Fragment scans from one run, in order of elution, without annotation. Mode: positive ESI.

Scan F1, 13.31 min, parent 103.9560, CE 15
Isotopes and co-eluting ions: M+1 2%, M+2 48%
#Mass	INTENSITY
92.011	1000

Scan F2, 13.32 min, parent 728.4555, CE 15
#Mass	INTENSITY
685.862	435
694.801	392
710.153	423
710.889	616
720.233	471
720.561	465
720.679	431
720.779	370
721.237	540
721.391	334
722.133	400
722.372	463
723.239	445
723.313	390
724.630	477
726.412	327
726.431	326
728.457	1000

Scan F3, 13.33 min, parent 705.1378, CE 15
#Mass	INTENSITY
551.174	558
587.191	365
592.205	487
611.890	430
619.200	422
663.619	507
675.095	478
684.421	1000
687.720	652
691.932	507
695.158	379
695.894	610
695.938	889
698.312	393
698.527	689
699.232	470
703.622	482
705.145	370

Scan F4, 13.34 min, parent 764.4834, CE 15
#Mass	INTENSITY
652.745	336
662.401	248
719.885	332
734.437	352
738.160	295
742.888	259
743.227	267
743.718	446
744.268	463
744.744	240
748.679	251
750.368	435
752.494	281
756.464	318
757.960	304
760.031	311
760.957	357
764.479	1000

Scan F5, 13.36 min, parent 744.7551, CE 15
#Mass	INTENSITY
604.668	408
683.418	377
693.291	492
703.185	389
716.278	427
717.335	385
718.972	471
720.628	757
724.888	544
732.644	464
734.080	388
734.465	555
737.539	388
738.237	369
738.461	1000
738.681	447
739.072	420
744.756	464

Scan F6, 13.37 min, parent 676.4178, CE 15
#Mass	INTENSITY
200.866	362
469.560	364
527.574	364
578.366	359
646.647	356
647.732	400
650.983	560
657.377	463
658.950	356
659.419	429
660.845	423
661.414	458
667.029	971
669.057	507
670.503	860
670.606	423
672.917	537
676.421	1000

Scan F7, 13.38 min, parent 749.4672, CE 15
#Mass	INTENSITY
122.925	1000
242.925	440
618.697	429
647.179	427
731.629	468
737.017	431
737.360	435
738.114	546
739.710	493
740.622	540
741.804	415
741.901	540
742.687	479
742.784	479
743.166	440
743.934	431
745.674	627
749.469	787

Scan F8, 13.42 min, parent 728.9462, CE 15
#Mass	INTENSITY
89.061	498
705.756	310
709.773	427
710.943	277
716.353	334
719.552	308
720.736	274
721.829	273
721.961	452
723.435	681
723.850	482
724.148	421
724.217	402
724.448	721
725.447	482
728.956	1000

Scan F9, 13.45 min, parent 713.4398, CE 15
#Mass	INTENSITY
89.061	1000
133.087	892
177.112	451
213.111	244
460.709	247
461.274	367
517.326	254
615.141	220
641.397	211
656.407	234
660.963	244
687.194	214
690.428	300
695.994	229
697.944	231
705.999	297
711.380	263
713.439	836

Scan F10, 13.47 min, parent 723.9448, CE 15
#Mass	INTENSITY
89.061	646
133.086	1000
146.042	534
177.112	435
358.212	507
495.585	446
623.686	456
651.377	442
653.500	603
666.479	692
673.003	595
676.414	434
692.412	448
698.002	461
719.738	442
720.104	614
722.389	480
723.951	815

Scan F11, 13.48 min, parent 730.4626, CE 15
#Mass	INTENSITY
324.916	757
353.979	733
446.098	965
482.408	828
487.266	775
546.554	787
572.523	887
576.598	781
587.195	935
591.372	692
594.739	680
619.789	811
676.892	823
717.187	1000
722.091	763
722.405	805
724.655	805
730.454	686

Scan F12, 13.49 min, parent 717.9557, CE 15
#Mass	INTENSITY
166.064	423
214.919	343
216.261	351
232.893	387
343.171	355
438.026	557
534.915	387
624.623	436
648.993	480
662.148	528
671.969	552
692.628	407
711.753	581
712.241	1000
712.389	544
713.163	831
713.613	379
715.075	363

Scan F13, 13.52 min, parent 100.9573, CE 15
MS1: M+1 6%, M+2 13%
#Mass	INTENSITY
75.162	308
79.678	442
95.369	1000
98.493	289

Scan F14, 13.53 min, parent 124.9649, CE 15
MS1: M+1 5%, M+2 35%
#Mass	INTENSITY
98.962	1000
100.705	521
107.713	354
111.859	292
116.752	521

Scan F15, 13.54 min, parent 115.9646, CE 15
#Mass	INTENSITY
83.322	470
99.289	1000
108.056	438

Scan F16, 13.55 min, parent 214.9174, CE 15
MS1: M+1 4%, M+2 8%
#Mass	INTENSITY
84.960	309
92.903	289
101.942	448
118.921	448
132.954	1000
133.925	259
134.952	396
135.066	569
136.930	362
136.980	689
141.184	379
152.905	379
156.888	483
172.092	965
175.088	515

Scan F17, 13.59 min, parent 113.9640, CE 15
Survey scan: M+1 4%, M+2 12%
#Mass	INTENSITY
50.905	607
51.002	523
51.040	278
53.975	1000
56.893	172
57.961	537
65.977	106
65.996	292
66.007	225
74.979	126
75.063	629
77.881	417
89.942	430
98.103	430
101.130	947
103.101	232
104.955	99
111.905	245

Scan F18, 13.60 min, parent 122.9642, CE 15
#Mass	INTENSITY
53.364	57
73.583	401
88.913	1000
88.952	44
95.779	123
107.066	69
120.280	48

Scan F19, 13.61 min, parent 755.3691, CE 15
#Mass	INTENSITY
85.084	570
184.070	612
184.076	654
352.391	495
456.934	1000
459.811	561
467.652	617
526.322	495
559.781	542
593.945	542
610.923	617
611.267	682
613.872	748
662.834	962
674.971	991
701.044	523
718.116	822
735.629	794

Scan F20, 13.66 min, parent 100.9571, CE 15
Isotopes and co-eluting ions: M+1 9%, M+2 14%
#Mass	INTENSITY
55.290	1000
69.686	113
75.265	153
82.433	137
97.136	161

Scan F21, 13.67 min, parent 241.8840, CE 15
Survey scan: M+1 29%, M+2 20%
#Mass	INTENSITY
55.937	317
69.951	298
70.955	386
87.961	382
110.953	358
112.957	371
114.956	427
129.969	285
143.858	289
145.909	579
149.910	372
172.863	1000
173.861	730
183.883	510
184.886	384
186.906	620
190.878	289
202.047	275

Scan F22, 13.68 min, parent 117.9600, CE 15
#Mass	INTENSITY
54.129	846
93.179	1000

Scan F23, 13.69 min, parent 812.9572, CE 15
#Mass	INTENSITY
184.076	295
233.997	565
241.080	262
285.160	320
300.875	1000
347.107	336
486.032	647
576.760	287
600.536	303
643.306	320
665.658	303
675.537	549
728.705	295
729.925	279
750.554	271
769.396	262
772.827	303
809.358	459

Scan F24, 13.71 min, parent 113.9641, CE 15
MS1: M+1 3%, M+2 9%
#Mass	INTENSITY
61.015	113
89.922	1000
93.049	108
101.029	127

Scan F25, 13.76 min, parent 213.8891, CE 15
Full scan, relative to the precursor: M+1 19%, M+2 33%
#Mass	INTENSITY
77.070	326
90.904	1000
91.953	244
92.901	585
96.963	963
100.935	342
116.929	351
126.915	281
126.974	537
130.942	281
131.932	537
133.925	369
133.932	674
135.931	289
156.891	527
168.920	281
194.074	241
212.186	281

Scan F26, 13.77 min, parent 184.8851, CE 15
#Mass	INTENSITY
71.928	1000
88.021	745
98.972	386
101.954	773
110.960	500
116.927	771
116.933	684
125.099	591
140.941	773
146.897	432
183.088	705

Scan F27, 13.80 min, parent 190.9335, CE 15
#Mass	INTENSITY
70.944	292
107.046	375
107.907	292
107.928	208
108.917	235
109.970	667
114.957	389
130.908	264
132.906	1000
134.896	246
135.043	931
147.912	222
158.950	764
161.095	208
173.928	333
180.052	222

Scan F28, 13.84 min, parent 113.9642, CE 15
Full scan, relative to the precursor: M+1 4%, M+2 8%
#Mass	INTENSITY
52.020	1000
85.956	605
89.035	846
105.868	667

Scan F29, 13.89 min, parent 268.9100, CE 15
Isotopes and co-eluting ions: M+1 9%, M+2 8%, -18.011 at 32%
#Mass	INTENSITY
134.897	438
140.870	425
144.869	534
149.904	740
150.916	507
166.935	425
170.892	425
177.909	479
182.908	630
189.924	521
195.908	466
198.883	507
205.879	425
210.879	515
220.834	1000
224.874	616
226.888	452
263.791	753

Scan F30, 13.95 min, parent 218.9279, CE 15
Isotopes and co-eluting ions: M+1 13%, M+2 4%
#Mass	INTENSITY
84.962	323
93.057	449
109.011	359
120.952	413
121.054	521
131.903	952
133.912	323
135.009	503
136.929	341
137.925	341
138.964	1000
138.969	437
150.916	431
151.010	431
156.979	539
169.868	341
177.072	341
205.103	521

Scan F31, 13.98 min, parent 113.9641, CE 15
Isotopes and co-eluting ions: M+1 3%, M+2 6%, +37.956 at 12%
#Mass	INTENSITY
69.941	396
75.911	350
96.912	396
97.868	1000
100.074	312

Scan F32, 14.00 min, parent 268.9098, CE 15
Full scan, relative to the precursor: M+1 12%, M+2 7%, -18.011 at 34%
#Mass	INTENSITY
131.003	642
132.905	552
135.873	761
140.875	433
161.871	433
167.876	567
167.917	716
172.863	552
172.870	791
179.071	627
184.905	1000
186.941	896
193.909	492
205.879	776
209.871	448
218.898	522
248.826	507
265.147	433

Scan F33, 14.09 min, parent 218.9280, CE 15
#Mass	INTENSITY
109.011	512
115.052	578
119.058	142
132.904	1000
133.913	814
136.927	217
136.932	617
143.863	275
151.927	350
156.977	152
166.077	322
168.926	218
169.934	189
170.880	417
196.914	237
200.876	303
209.871	152
210.881	218

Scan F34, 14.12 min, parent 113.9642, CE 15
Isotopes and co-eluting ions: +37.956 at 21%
#Mass	INTENSITY
62.961	573
79.987	440
87.945	1000
89.015	413
100.006	678
105.037	501
106.127	678
107.967	766
113.963	442

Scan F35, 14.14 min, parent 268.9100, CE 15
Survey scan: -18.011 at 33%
#Mass	INTENSITY
72.938	1000
132.905	661
139.869	650
149.905	480
166.936	589
167.919	554
173.870	554
192.933	625
194.180	500
198.876	696
200.887	804
202.870	643
204.832	536
208.904	554
211.260	554
232.792	554
251.948	518
261.808	589

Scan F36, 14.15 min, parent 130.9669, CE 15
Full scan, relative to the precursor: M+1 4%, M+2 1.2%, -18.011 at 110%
#Mass	INTENSITY
98.965	1000

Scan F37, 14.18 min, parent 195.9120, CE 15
#Mass	INTENSITY
68.070	714
72.936	562
75.875	730
113.961	1000
113.965	773
114.973	605
117.936	476
120.952	872
121.043	627
126.925	865
133.999	476
146.904	562
150.915	692
151.932	498
171.119	692
173.047	605
173.873	714
174.947	930

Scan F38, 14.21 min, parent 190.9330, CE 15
#Mass	INTENSITY
72.939	83
83.941	107
112.959	112
129.938	118
132.905	1000
133.910	207
135.048	219
136.996	159
149.906	148
150.914	89
151.918	379
162.879	107
178.076	101
183.152	314

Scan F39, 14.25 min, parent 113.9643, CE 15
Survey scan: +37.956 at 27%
#Mass	INTENSITY
74.964	960
81.917	905
83.111	1000

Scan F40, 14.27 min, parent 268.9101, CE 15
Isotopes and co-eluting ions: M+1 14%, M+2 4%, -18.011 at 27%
#Mass	INTENSITY
124.931	316
132.904	734
146.860	367
150.918	506
155.863	392
167.893	418
173.900	810
176.848	342
185.931	354
192.876	874
198.856	348
198.861	729
205.883	367
209.098	354
210.873	365
210.881	635
222.841	1000
264.801	468

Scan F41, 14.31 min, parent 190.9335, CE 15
#Mass	INTENSITY
74.975	122
88.898	174
89.899	121
110.131	161
124.914	431
132.904	1000
134.896	186
135.043	405
135.933	129
136.956	122
137.074	135
150.915	508
151.914	135
152.844	161
154.149	160
158.995	483
169.873	121
186.003	238

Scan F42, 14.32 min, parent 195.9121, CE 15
#Mass	INTENSITY
70.943	212
74.007	268
89.941	762
90.949	226
96.961	324
113.942	250
113.965	663
120.955	1000
123.018	198
124.905	226
133.953	593
136.922	445
136.928	387
137.049	423
137.977	226
138.966	296
158.925	381

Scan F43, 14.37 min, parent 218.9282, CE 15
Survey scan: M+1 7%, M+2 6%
#Mass	INTENSITY
84.961	294
112.896	327
121.100	185
132.904	338
133.913	174
136.920	1000
136.927	327
148.908	272
149.929	425
151.924	878
151.929	275
152.934	185
156.975	218
189.904	403
203.825	174
204.079	327
217.089	163

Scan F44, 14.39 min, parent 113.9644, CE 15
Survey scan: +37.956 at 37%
#Mass	INTENSITY
52.000	475
54.304	375
56.110	825
67.066	575
69.169	648
75.261	375
75.296	775
77.463	575
79.290	1000
85.226	412
91.723	475
96.358	400
101.580	725
109.427	700
111.589	771

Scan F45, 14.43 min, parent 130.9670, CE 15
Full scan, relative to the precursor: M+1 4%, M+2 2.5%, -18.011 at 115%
#Mass	INTENSITY
130.876	1000

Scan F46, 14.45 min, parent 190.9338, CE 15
#Mass	INTENSITY
53.084	400
64.042	528
72.936	651
74.965	306
95.970	333
100.020	458
104.958	264
107.050	500
108.897	486
113.954	431
116.976	444
120.148	278
132.905	625
150.915	1000
161.900	375
166.137	569
167.141	694
169.839	264

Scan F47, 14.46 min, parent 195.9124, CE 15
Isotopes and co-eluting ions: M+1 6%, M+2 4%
#Mass	INTENSITY
78.997	234
94.965	297
108.053	297
111.892	234
113.986	281
117.934	1000
126.901	406
175.921	344
183.926	562
187.092	469

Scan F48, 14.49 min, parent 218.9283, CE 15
#Mass	INTENSITY
111.907	244
116.909	153
128.062	163
130.928	153
133.913	1000
136.924	979
143.073	275
145.897	153
148.908	194
149.933	204
160.861	326
167.944	214
179.922	153
199.176	306
217.090	235

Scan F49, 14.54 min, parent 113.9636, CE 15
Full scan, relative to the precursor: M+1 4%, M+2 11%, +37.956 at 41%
#Mass	INTENSITY
74.098	1000

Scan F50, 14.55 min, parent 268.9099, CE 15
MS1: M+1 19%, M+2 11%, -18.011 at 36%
#Mass	INTENSITY
132.907	1000
150.907	360
153.967	292
155.961	303
160.880	506
166.935	259
171.853	292
187.238	528
190.246	719
191.859	360
192.870	421
192.881	374
199.872	494
204.826	281
208.862	483
210.879	356
210.889	633
212.881	483

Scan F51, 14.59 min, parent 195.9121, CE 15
#Mass	INTENSITY
71.936	1000
109.971	318
112.943	753
113.058	318
113.974	385
116.934	334
120.925	552
120.949	368
130.957	401
131.950	385
133.160	619
134.074	401
150.964	485
158.004	836
161.978	485
173.902	552
190.172	435
192.055	569

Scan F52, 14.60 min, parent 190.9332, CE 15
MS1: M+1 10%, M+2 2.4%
#Mass	INTENSITY
72.938	310
78.986	211
97.933	366
107.046	252
113.952	225
113.965	887
116.972	296
128.020	322
131.962	349
132.903	1000
146.899	250
148.908	282
150.918	268
152.061	493
168.929	292
169.958	662
170.070	507

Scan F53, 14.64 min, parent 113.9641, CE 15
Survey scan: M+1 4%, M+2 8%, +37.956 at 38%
#Mass	INTENSITY
50.379	478
53.800	1000
56.114	500
56.134	326
57.486	891
61.303	652
64.640	494
66.231	422
68.139	736
68.540	424
77.291	424
86.705	543
87.643	957
91.605	326
96.886	348
98.629	587
98.730	478
107.073	304

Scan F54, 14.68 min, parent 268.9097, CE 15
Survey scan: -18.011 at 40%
#Mass	INTENSITY
112.955	271
115.963	271
132.904	469
140.874	506
150.915	415
192.879	321
198.107	407
200.882	321
209.873	444
210.881	1000
212.877	319
212.886	383
213.876	395
217.883	494
228.894	395
230.876	852
230.883	827
265.799	346

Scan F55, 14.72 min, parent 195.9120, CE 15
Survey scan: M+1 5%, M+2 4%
#Mass	INTENSITY
51.013	219
55.995	123
60.967	219
82.064	377
90.127	171
94.051	237
110.072	386
111.899	237
117.042	1000
138.965	447
143.857	193
146.918	167
150.916	167
151.960	211
159.872	158
167.942	307
188.179	271
192.882	193

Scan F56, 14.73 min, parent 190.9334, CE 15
#Mass	INTENSITY
106.902	566
107.049	396
114.960	150
116.932	278
132.903	1000
132.910	282
150.913	203
150.965	620
152.912	257
152.917	369
171.924	332

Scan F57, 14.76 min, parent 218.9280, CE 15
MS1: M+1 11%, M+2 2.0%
#Mass	INTENSITY
55.936	327
87.971	437
115.054	327
123.023	577
130.907	711
132.902	388
133.910	361
136.924	594
139.954	692
149.924	456
150.916	769
151.925	673
152.891	327
154.937	423
155.975	961
169.909	1000
204.833	558
205.108	365

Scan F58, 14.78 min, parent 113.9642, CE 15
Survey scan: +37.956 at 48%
#Mass	INTENSITY
51.494	429
53.042	619
61.139	756
61.783	524
70.268	346
74.909	453
75.440	970
81.138	498
88.317	357
94.138	381
103.438	1000
104.016	357

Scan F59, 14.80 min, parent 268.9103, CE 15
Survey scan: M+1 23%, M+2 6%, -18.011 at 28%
#Mass	INTENSITY
130.977	500
133.913	292
138.900	1000
144.869	331
146.955	308
148.919	282
149.908	615
151.926	308
165.006	269
165.914	513
172.926	333
182.104	282
192.877	500
202.860	372
209.875	423
210.879	756
218.943	321
264.078	372

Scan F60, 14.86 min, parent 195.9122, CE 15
#Mass	INTENSITY
66.087	224
94.012	548
98.118	293
114.123	237
128.065	460
128.901	473
136.090	349
136.931	261
138.953	1000
138.962	690
144.898	385
148.865	461
149.953	324
158.885	286
168.923	333
173.058	523
174.990	461
176.146	299

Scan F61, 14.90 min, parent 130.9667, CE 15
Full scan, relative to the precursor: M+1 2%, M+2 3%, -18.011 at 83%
#Mass	INTENSITY
95.956	1000
107.049	833

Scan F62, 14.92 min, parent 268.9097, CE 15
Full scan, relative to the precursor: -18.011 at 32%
#Mass	INTENSITY
132.905	421
133.861	237
145.010	228
150.912	228
151.176	228
153.033	386
166.933	588
167.914	263
171.858	395
185.224	263
188.870	439
210.876	365
210.882	1000
227.814	272
230.199	246
250.824	421
264.844	307
265.834	254

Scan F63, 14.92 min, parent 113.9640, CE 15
#Mass	INTENSITY
74.696	1000

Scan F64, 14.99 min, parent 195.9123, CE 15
#Mass	INTENSITY
107.051	343
115.921	379
116.947	356
120.954	343
129.044	374
132.983	452
135.160	397
137.048	578
137.985	470
138.963	1000
138.967	346
140.103	397
150.915	705
156.960	325
159.953	361
170.186	631
174.897	416
194.247	416

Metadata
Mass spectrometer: Waters SYNAPT G2-S
